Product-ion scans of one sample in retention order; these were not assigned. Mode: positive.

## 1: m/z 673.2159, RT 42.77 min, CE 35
strong (>30%): 654.922 650.169

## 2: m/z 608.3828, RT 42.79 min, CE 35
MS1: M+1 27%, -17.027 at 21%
strong (>30%): 591.272
weak (<5%): 573.012 547.316 397.065 352.822 589.774 589.011 441.215

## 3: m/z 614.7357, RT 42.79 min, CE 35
strong (>30%): 587.885 605.883 597.194 564.170 568.021
medium (5-30%): 526.013 458.277

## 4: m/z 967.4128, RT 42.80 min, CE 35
strong (>30%): 949.912 946.874
medium (5-30%): 636.461 549.984

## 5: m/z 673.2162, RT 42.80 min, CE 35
strong (>30%): 649.981 655.006
medium (5-30%): 609.454

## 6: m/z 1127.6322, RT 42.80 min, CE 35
strong (>30%): 649.428 1104.961 955.449 948.909 966.554 400.687
medium (5-30%): 732.134 494.146

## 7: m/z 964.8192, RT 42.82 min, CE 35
strong (>30%): 916.321
medium (5-30%): 733.555

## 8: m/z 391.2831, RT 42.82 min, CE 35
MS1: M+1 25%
strong (>30%): 279.077 351.046 166.881 149.978 148.971 259.772 206.930
medium (5-30%): 229.048 266.248 280.094 374.221 364.876 210.833 262.094

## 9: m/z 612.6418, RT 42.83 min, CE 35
strong (>30%): 589.486 557.216 412.278 593.880
medium (5-30%): 566.220

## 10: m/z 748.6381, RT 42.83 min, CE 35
strong (>30%): 249.624
medium (5-30%): 310.802 648.255 252.102

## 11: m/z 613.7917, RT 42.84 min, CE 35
strong (>30%): 570.397 583.912 596.156 593.080 604.593 543.154
medium (5-30%): 594.805 567.279 463.550 551.255 572.388 338.266 576.899

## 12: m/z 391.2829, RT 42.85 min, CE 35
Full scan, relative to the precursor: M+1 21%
strong (>30%): 279.896 278.769 356.151 150.028 262.099 357.357 325.124
medium (5-30%): 373.134 360.836 304.231 328.838 362.157 168.009
weak (<5%): 321.141

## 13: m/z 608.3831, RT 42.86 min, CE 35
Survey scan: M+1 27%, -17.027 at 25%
strong (>30%): 591.247 592.413
weak (<5%): 573.556 309.205 440.966 569.153 265.037 513.245 530.148 582.989 485.963 574.275 578.429 594.239

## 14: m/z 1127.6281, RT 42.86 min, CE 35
strong (>30%): 1069.195 1067.282
medium (5-30%): 800.162 368.699

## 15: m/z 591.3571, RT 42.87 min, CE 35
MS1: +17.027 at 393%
strong (>30%): 573.235 554.919 403.748 547.136 303.356
medium (5-30%): 553.821 528.926 574.836 533.434 415.219 495.143 563.143 552.791 441.435

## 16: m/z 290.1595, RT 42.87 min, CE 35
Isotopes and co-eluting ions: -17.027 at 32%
strong (>30%): 272.841 226.800
weak (<5%): 169.211 254.876 249.028 185.187 266.798 245.133 126.991 258.762

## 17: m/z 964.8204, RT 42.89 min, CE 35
strong (>30%): 264.742 766.811
medium (5-30%): 349.660

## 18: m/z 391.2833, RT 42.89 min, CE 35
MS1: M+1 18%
strong (>30%): 150.023 261.788 280.030 166.861 346.990 148.816 375.242 278.895 356.910 229.237 261.001
medium (5-30%): 365.100 329.387 241.281

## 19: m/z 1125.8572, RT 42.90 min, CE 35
strong (>30%): 1028.432 800.301

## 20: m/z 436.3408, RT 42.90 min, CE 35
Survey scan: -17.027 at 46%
strong (>30%): 390.877
medium (5-30%): 404.912 419.091 395.238 369.922 181.109 383.429 308.073
weak (<5%): 355.281 418.088 164.145

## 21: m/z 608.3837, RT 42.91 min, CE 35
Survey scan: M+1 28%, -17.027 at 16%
strong (>30%): 591.366 592.369
medium (5-30%): 593.484 465.091 537.327
weak (<5%): 485.141 574.146 567.737 310.029 572.884 579.155 266.144 520.066 296.062

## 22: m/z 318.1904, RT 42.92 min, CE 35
strong (>30%): 301.205 269.085 185.085
medium (5-30%): 271.952 255.159 300.044 273.248 144.906 262.274

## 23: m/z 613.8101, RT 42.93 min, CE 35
strong (>30%): 497.547 595.775 596.386 427.203 305.240

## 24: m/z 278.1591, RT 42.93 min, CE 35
strong (>30%): 260.103 242.894 236.804 260.815 241.818 254.832 174.202 247.071
medium (5-30%): 203.981 215.029 138.036 113.067 235.923 167.065

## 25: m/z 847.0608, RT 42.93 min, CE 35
strong (>30%): 832.915 814.926 802.899 756.793 820.895 808.470 403.953 823.200 775.467
medium (5-30%): 554.783

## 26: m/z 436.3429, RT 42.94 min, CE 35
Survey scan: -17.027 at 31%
strong (>30%): 391.169
medium (5-30%): 400.059 394.130 149.101
weak (<5%): 398.219 233.737 418.110 242.012 373.059

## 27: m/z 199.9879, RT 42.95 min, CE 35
strong (>30%): 182.147 82.884 164.057 94.901 99.070 165.026 182.822
medium (5-30%): 110.977 95.959 141.121 130.044 103.067 154.103 83.969

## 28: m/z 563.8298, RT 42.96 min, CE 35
strong (>30%): 541.972 544.867 463.188 330.839 547.075 528.218 536.007
medium (5-30%): 536.931 531.322 488.242

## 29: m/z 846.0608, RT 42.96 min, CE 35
strong (>30%): 798.850 719.693 837.711 814.534 746.424
medium (5-30%): 720.380 824.801

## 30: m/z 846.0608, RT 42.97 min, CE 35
strong (>30%): 688.418 737.082 720.724 253.896
medium (5-30%): 320.039 807.874 470.481

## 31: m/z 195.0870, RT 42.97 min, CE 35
strong (>30%): 137.960
medium (5-30%): 177.070 154.033 180.118
weak (<5%): 133.081 153.032 135.084 88.940 134.057 151.103 163.103 125.048 109.036 175.221

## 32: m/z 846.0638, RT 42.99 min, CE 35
strong (>30%): 720.154 792.003 837.738
medium (5-30%): 782.850 334.675

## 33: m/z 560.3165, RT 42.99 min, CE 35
strong (>30%): 490.151 420.903
medium (5-30%): 457.972 523.804 524.946 519.199 360.145

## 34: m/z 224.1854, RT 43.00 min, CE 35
strong (>30%): 182.955 207.152
medium (5-30%): 200.868 192.973
weak (<5%): 181.049 203.021 197.210 152.154 164.115 175.086 188.083 178.084

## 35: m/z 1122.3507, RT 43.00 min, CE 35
strong (>30%): 990.034 879.132 890.071 877.903 1104.652
medium (5-30%): 433.805 991.054 765.971 968.255 555.030 672.713 778.186 489.532 970.022

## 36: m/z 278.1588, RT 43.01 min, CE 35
strong (>30%): 242.749 260.005 261.010
medium (5-30%): 234.193 214.913 203.941 202.884 171.126 208.122 207.009 231.946 219.153 167.112
weak (<5%): 254.225

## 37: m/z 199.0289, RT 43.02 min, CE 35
strong (>30%): 181.100 157.999 110.938
medium (5-30%): 96.875 68.906 127.947 83.013 121.096 163.213 125.026 153.046 94.969 157.031 129.029

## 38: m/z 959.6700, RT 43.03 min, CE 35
strong (>30%): 494.279

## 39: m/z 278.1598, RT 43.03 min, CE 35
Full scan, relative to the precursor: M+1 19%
strong (>30%): 242.802
medium (5-30%): 232.148 242.142 187.093 235.054 232.846 246.730 211.233 214.929
weak (<5%): 261.224

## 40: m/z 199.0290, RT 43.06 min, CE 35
strong (>30%): 157.976 181.220 111.092
medium (5-30%): 114.027 106.977 96.912 83.046 93.116 136.914 97.999 119.068 155.908 128.094 140.880

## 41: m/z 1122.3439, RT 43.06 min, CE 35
strong (>30%): 989.997
medium (5-30%): 778.015 890.310 682.472 866.514 643.384
weak (<5%): 891.060 991.313

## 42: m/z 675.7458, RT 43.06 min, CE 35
strong (>30%): 638.497 648.803

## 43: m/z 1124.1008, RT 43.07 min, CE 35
strong (>30%): 1073.476 731.875 992.255 1087.708
medium (5-30%): 899.794

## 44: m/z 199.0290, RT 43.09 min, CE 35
strong (>30%): 181.005 157.943
medium (5-30%): 82.957 107.024 96.927 99.920 163.014 92.979 95.081 138.921 120.932 125.094 78.966 110.894

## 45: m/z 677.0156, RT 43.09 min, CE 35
strong (>30%): 632.327 612.117
medium (5-30%): 549.176 659.071 635.237 630.948 589.621
weak (<5%): 390.021

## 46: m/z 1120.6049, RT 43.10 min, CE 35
strong (>30%): 1092.940
medium (5-30%): 901.431 1103.889 1063.722 990.124 666.114 1102.347 585.105
weak (<5%): 1099.270

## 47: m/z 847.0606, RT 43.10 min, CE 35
strong (>30%): 817.010 306.132 810.070 366.702
medium (5-30%): 714.563

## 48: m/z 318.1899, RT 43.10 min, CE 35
strong (>30%): 301.301 253.720 282.959 300.162
medium (5-30%): 286.913 257.229 274.968 277.118 213.244

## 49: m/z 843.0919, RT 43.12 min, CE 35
strong (>30%): 769.075 750.176 723.562 815.274 500.468 799.737

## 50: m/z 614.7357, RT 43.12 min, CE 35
strong (>30%): 500.361 516.959 578.938 572.916
medium (5-30%): 597.002 603.255 568.865

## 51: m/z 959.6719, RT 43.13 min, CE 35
strong (>30%): 806.430 299.380 901.810 360.461
medium (5-30%): 556.041

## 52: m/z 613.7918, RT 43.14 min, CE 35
strong (>30%): 545.365 448.842
medium (5-30%): 595.910 457.318 233.112 479.744 569.367 228.923
weak (<5%): 442.221

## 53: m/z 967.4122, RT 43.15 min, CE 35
strong (>30%): 904.405 948.635 945.988

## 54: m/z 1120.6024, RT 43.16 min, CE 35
strong (>30%): 890.527 837.332
medium (5-30%): 520.897 989.673

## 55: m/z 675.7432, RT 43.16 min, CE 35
strong (>30%): 657.208 658.887 515.210 513.142 430.068
medium (5-30%): 621.637 648.023 546.980 613.084

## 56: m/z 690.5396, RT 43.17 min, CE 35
strong (>30%): 595.039

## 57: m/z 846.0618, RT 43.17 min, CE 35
strong (>30%): 781.558
medium (5-30%): 568.399 802.532

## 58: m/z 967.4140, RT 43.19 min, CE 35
strong (>30%): 963.111 950.668 930.747 869.987 958.511
medium (5-30%): 929.861 754.102

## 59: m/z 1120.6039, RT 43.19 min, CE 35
strong (>30%): 535.544 309.618 679.641
medium (5-30%): 1030.601

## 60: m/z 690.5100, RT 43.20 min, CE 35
strong (>30%): 672.697 644.108

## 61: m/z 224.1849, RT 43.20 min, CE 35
strong (>30%): 182.969 207.070
weak (<5%): 192.978 200.967 164.190

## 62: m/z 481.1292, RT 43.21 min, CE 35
strong (>30%): 462.948 471.484 439.814 457.702
medium (5-30%): 392.459 398.394 417.782 420.056 269.283 395.378 376.179

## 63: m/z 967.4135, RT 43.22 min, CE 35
strong (>30%): 621.240 906.767 258.892 965.117
medium (5-30%): 949.032

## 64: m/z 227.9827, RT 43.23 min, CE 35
strong (>30%): 186.919
medium (5-30%): 209.101 192.106 209.925
weak (<5%): 152.159 181.823 170.874 130.137 95.114 111.044 128.982

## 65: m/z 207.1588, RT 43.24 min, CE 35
strong (>30%): 151.093 189.087
medium (5-30%): 133.018 145.125 163.140

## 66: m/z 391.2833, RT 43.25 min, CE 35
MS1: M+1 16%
strong (>30%): 280.120 279.133 311.097 260.276 149.038 167.011
medium (5-30%): 374.305 150.094 275.979 296.104 168.168

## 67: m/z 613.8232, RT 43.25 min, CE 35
strong (>30%): 567.956 353.264 499.212 596.766

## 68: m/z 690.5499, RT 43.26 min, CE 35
strong (>30%): 257.015 672.819 542.750 644.033
medium (5-30%): 289.323 674.779 672.217 549.799 608.066

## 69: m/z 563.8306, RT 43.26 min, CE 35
strong (>30%): 547.359 543.978 540.835 389.017 517.203 505.305 528.285 518.139
medium (5-30%): 319.316 453.961 545.951 416.266 329.976

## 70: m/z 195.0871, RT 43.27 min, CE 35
strong (>30%): 137.946
medium (5-30%): 176.939 132.877 153.951 166.824 88.861 152.839
weak (<5%): 114.846 163.093 151.128

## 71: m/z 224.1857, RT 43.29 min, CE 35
strong (>30%): 182.905 207.014
medium (5-30%): 200.931
weak (<5%): 216.266 205.934 177.955 142.045 196.083 173.963

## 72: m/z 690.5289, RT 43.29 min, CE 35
strong (>30%): 609.083
medium (5-30%): 671.965 628.112 653.950 664.175

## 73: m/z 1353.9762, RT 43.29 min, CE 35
strong (>30%): 462.126 1293.498
medium (5-30%): 662.081 1344.912 1330.721

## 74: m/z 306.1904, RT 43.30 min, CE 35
strong (>30%): 289.168 243.110 270.846 264.927 221.198 234.044
medium (5-30%): 259.980 256.761 282.964 161.071 263.761 100.921 128.087 146.987

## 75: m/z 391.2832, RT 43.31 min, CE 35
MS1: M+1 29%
strong (>30%): 148.978 246.800 321.111
medium (5-30%): 166.901 375.246 278.953 374.035 225.196 172.214 280.138 196.866

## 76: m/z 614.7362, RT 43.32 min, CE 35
strong (>30%): 480.323 245.324

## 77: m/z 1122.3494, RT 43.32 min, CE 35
strong (>30%): 990.100 890.178 878.034 778.276 858.085
medium (5-30%): 989.483 990.901 757.906 879.068 767.054 870.227

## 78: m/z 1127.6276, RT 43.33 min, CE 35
strong (>30%): 348.034 789.985 682.125
medium (5-30%): 596.405

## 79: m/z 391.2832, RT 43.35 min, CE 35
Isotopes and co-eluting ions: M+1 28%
strong (>30%): 373.945 166.828 149.949 279.874 149.078 355.981 284.893 328.260 278.949 167.800 329.000 375.168
medium (5-30%): 310.931

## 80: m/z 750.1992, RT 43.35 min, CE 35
strong (>30%): 613.167 731.751 487.600

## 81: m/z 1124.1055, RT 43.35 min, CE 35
strong (>30%): 667.754 327.747

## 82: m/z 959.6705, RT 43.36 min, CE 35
strong (>30%): 923.200
medium (5-30%): 289.656

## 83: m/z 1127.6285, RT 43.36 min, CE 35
strong (>30%): 676.755 1099.598

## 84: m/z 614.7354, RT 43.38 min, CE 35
strong (>30%): 577.890 532.661 355.929 595.941 579.031 589.098 571.496 441.082 597.102 517.682 585.440 474.581 529.318 570.255

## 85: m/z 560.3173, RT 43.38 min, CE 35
strong (>30%): 542.075 219.086 515.297
medium (5-30%): 453.237

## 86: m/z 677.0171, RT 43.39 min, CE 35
strong (>30%): 636.846 658.265 566.248

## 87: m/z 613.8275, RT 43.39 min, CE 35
strong (>30%): 596.005 593.468 361.340
medium (5-30%): 567.584 287.882 283.000 577.972 459.179 456.956 383.334 536.157 587.062 523.657 591.787

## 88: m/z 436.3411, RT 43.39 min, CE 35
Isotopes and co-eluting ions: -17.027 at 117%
strong (>30%): 391.121
medium (5-30%): 338.909
weak (<5%): 144.990 395.268 239.960 355.364

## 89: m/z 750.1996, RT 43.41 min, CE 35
strong (>30%): 726.634 524.678 717.863 570.201 731.525
medium (5-30%): 665.382 453.507

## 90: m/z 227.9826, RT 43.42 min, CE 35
strong (>30%): 186.900
medium (5-30%): 210.064 209.221 169.996
weak (<5%): 167.107 169.027 210.825 191.023 102.961 137.971 171.003 110.882

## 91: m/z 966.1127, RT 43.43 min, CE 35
strong (>30%): 474.767

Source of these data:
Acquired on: LTQ-FT (Thermo Fisher Scientific)
This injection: blank or medium control
Study: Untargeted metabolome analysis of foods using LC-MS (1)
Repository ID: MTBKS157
